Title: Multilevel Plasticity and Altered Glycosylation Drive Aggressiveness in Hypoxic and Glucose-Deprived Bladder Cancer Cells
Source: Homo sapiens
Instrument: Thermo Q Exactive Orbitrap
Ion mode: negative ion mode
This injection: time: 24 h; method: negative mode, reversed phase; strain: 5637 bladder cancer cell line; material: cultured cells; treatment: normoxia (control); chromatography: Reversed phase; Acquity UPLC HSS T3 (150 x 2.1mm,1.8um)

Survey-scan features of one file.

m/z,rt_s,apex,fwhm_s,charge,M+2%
460.765,774,5.5e4,13,-,-
366.986,774,5.1e4,33,-,-
144.997,774,4.9e4,26,-,-
112.989,774,4.8e4,30,-,-
151.948,775,1.7e5,53,-,-
109.941,775,1.3e5,34,-,-
240.826,775,8.5e4,28,-,-
118.008,775,8.0e4,55,-,-
141.913,775,6.9e4,42,-,-
135.935,775,6.3e4,20,-,-
118.020,775,4.2e4,13,-,-
201.877,777,4.8e5,59,-,-
280.597,777,3.8e5,7,2,-
143.909,777,1.7e5,16,-,-
167.943,777,1.6e5,43,-,-
291.928,777,5.8e4,152,-,-
390.712,777,5.6e4,8,-,-
342.765,778,3.6e5,22,-,-
469.285,778,2.3e5,17,1,-
264.611,778,1.3e5,7,-,-
228.858,778,1.2e5,35,-,-
344.761,778,9.8e4,25,-,-
904.604,778,9.3e4,5,-,-
194.906,778,8.1e4,66,-,-
406.710,778,7.3e4,18,-,-
183.003,778,7.1e4,43,-,-
535.306,778,5.6e4,22,-,-
248.951,778,5.4e4,38,-,-
125.920,778,4.8e4,9,-,-
146.905,779,2.1e5,38,-,-
143.894,779,1.6e5,41,-,-
235.996,779,1.3e5,362,-,-
146.021,779,1.2e5,13,-,-
79.960,779,1.2e5,10,-,-
320.783,779,1.2e5,24,-,-
513.312,779,1.2e5,18,-,-
224.887,779,9.9e4,9,-,-
541.732,779,9.8e4,7,-,-
137.932,779,8.0e4,53,-,-
297.281,779,7.7e4,11,-,-
151.014,779,5.3e4,74,-,-
492.222,781,2.4e5,51,2,-
335.227,781,9.4e4,22,-,-
224.850,781,9.0e4,14,-,-
505.732,781,6.9e4,25,-,-
150.030,781,6.2e4,153,-,-
626.550,781,6.1e4,24,-,-
377.238,781,5.8e4,20,-,-
557.338,781,5.8e4,14,-,-
112.926,781,5.3e4,7,-,-
150.041,781,4.6e4,13,-,-
182.997,781,4.4e4,34,-,-
473.284,782,3.1e5,20,1,-
225.866,782,3.1e5,37,-,-
80.964,782,1.6e5,42,-,-
107.919,782,5.6e4,152,-,-
81.952,783,4.0e5,42,-,-
144.900,783,4.0e5,42,-,-
111.946,783,3.5e5,42,-,-
246.849,783,2.7e5,39,-,-
160.026,783,2.2e5,278,-,-
147.892,783,1.1e5,35,-,-
463.215,783,1.1e5,39,-,-
135.953,783,8.8e4,28,-,-
207.846,783,7.9e4,28,-,-
230.875,783,7.5e4,25,-,-
127.996,783,7.3e4,274,-,-
168.981,783,5.7e4,152,-,-
79.953,783,5.6e4,10,-,-
154.965,783,5.1e4,21,-,-
238.834,783,4.4e4,22,-,-
491.720,785,5.5e5,39,-,-
477.704,785,1.4e5,47,-,-
113.925,785,1.2e5,9,-,-
134.903,785,1.1e5,41,-,-
112.991,785,8.5e4,20,-,-
118.022,785,8.0e4,21,-,-
101.001,785,7.7e4,227,-,-
141.933,785,7.1e4,42,-,-
248.844,785,6.2e4,8,-,-
116.923,785,5.9e4,9,-,-
115.927,785,5.5e4,32,-,-
153.005,785,4.5e4,5,-,-
504.728,786,2.8e5,33,2,-
503.720,786,9.2e4,34,-,-
137.986,787,5.0e5,265,-,-
722.516,787,1.1e5,222,-,-
491.214,787,9.6e4,46,-,-
107.955,787,4.5e4,13,-,-
148.026,787,4.3e4,10,-,-
185.154,788,4.8e4,12,-,-
307.156,788,4.2e4,9,-,-
194.890,790,1.6e5,41,-,-
361.313,790,1.5e5,8,-,-
112.978,790,8.7e4,47,-,-
156.991,790,6.5e4,17,-,-
135.044,790,5.8e4,21,-,-
227.974,790,5.2e4,18,-,-
148.906,791,5.0e5,10,-,-
135.030,791,4.2e5,272,-,-
108.019,791,2.8e5,286,-,-
118.022,791,7.1e4,16,-,-
133.051,791,6.4e4,220,-,-
366.986,791,4.7e4,42,-,-
276.995,791,4.3e4,16,-,-
172.958,791,4.1e4,13,-,-
146.005,792,8.8e4,102,-,-
112.991,792,8.3e4,13,-,-
128.931,792,7.6e4,62,-,-
170.010,792,5.1e4,38,-,-
146.971,792,4.7e4,13,-,-
230.987,792,4.6e4,57,-,-
365.238,794,7.1e4,17,-,-
156.991,794,6.9e4,8,-,-
138.859,794,5.1e4,12,-,-
297.281,796,1.5e5,8,-,-
146.975,796,8.9e4,50,-,-
146.020,798,1.1e5,21,-,-
146.959,798,6.6e4,56,-,-
134.889,798,6.4e4,125,-,-
112.981,798,5.1e4,44,-,-
200.033,798,4.8e4,48,-,-
141.917,798,4.7e4,48,-,-
182.985,799,1.0e5,29,-,-
182.980,799,4.8e4,140,-,-
112.980,799,4.7e4,26,-,-
328.989,800,4.3e5,128,-,-
273.128,800,1.2e5,20,-,-
144.982,800,9.5e4,50,-,-
136.898,800,5.3e4,65,-,-
188.021,800,4.4e4,17,-,-
146.003,802,1.1e5,46,-,-
144.997,802,5.3e4,12,-,-
186.914,802,4.6e4,70,-,-
294.184,802,4.5e4,20,-,-
281.817,802,4.2e4,12,-,-
522.324,803,4.5e5,9,1,-
128.996,803,1.7e5,23,-,-
505.334,803,1.6e5,8,-,-
323.297,803,9.8e4,11,-,-
118.021,803,6.8e4,27,-,-
217.849,803,5.5e4,80,-,-
201.016,803,4.5e4,18,-,-
148.026,803,4.3e4,16,-,-
107.955,803,4.1e4,5,-,-
112.992,804,6.8e4,28,-,-
509.329,804,5.9e4,12,-,-
495.305,806,6.1e4,11,-,-
459.328,806,4.8e4,24,-,-
135.043,806,4.7e4,9,-,-
489.279,806,4.6e4,8,-,-
116.933,807,1.4e5,24,-,-
248.963,807,4.4e4,11,-,-
307.156,808,5.3e4,129,-,-
179.032,810,2.9e5,267,-,-
248.968,810,8.2e4,158,-,-
168.989,810,5.5e4,11,-,-
269.249,810,4.6e4,25,-,-
217.098,810,4.4e4,24,-,-
173.082,810,4.1e4,12,-,-
144.997,812,5.7e4,53,-,-
109.015,814,8.2e4,173,-,-
111.019,814,6.5e4,209,-,-
188.032,814,6.2e4,106,-,-
143.927,814,4.9e4,82,-,-
202.009,814,4.6e4,42,-,-
214.833,814,4.4e4,23,-,-
96.019,815,1.2e5,225,-,-
448.275,815,1.1e5,27,-,-
273.021,815,5.7e4,140,-,-
175.026,815,4.0e4,70,-,-
349.243,816,2.1e5,23,1,-
599.322,816,1.8e5,98,-,-
94.980,816,1.4e5,157,-,-
199.014,816,7.6e4,225,-,-
276.995,816,4.8e4,7,-,-
117.055,816,4.3e4,32,-,-
159.915,816,4.2e4,20,-,-
136.026,818,4.9e5,283,-,-
164.021,818,3.8e5,208,-,-
135.044,818,6.3e4,8,-,-
871.537,818,6.0e4,61,-,-
823.577,818,5.0e4,44,-,-
212.979,818,4.9e4,80,-,-
131.990,818,4.8e4,9,-,-
201.016,818,4.5e4,12,-,-
102.956,818,4.5e4,24,-,-
134.890,818,4.2e4,20,-,-
370.992,818,4.0e4,16,-,-
387.328,819,5.7e4,5,-,-
269.812,819,4.5e4,34,-,-
188.935,819,4.0e4,17,-,-
156.991,820,7.4e4,27,-,-
182.985,822,9.8e4,9,-,-
137.035,822,5.3e4,60,-,-
360.971,822,4.6e4,15,-,-
187.013,823,5.0e5,220,-,-
294.184,823,4.4e4,31,-,-
241.073,824,1.3e5,20,-,-
146.022,824,5.9e4,13,-,-
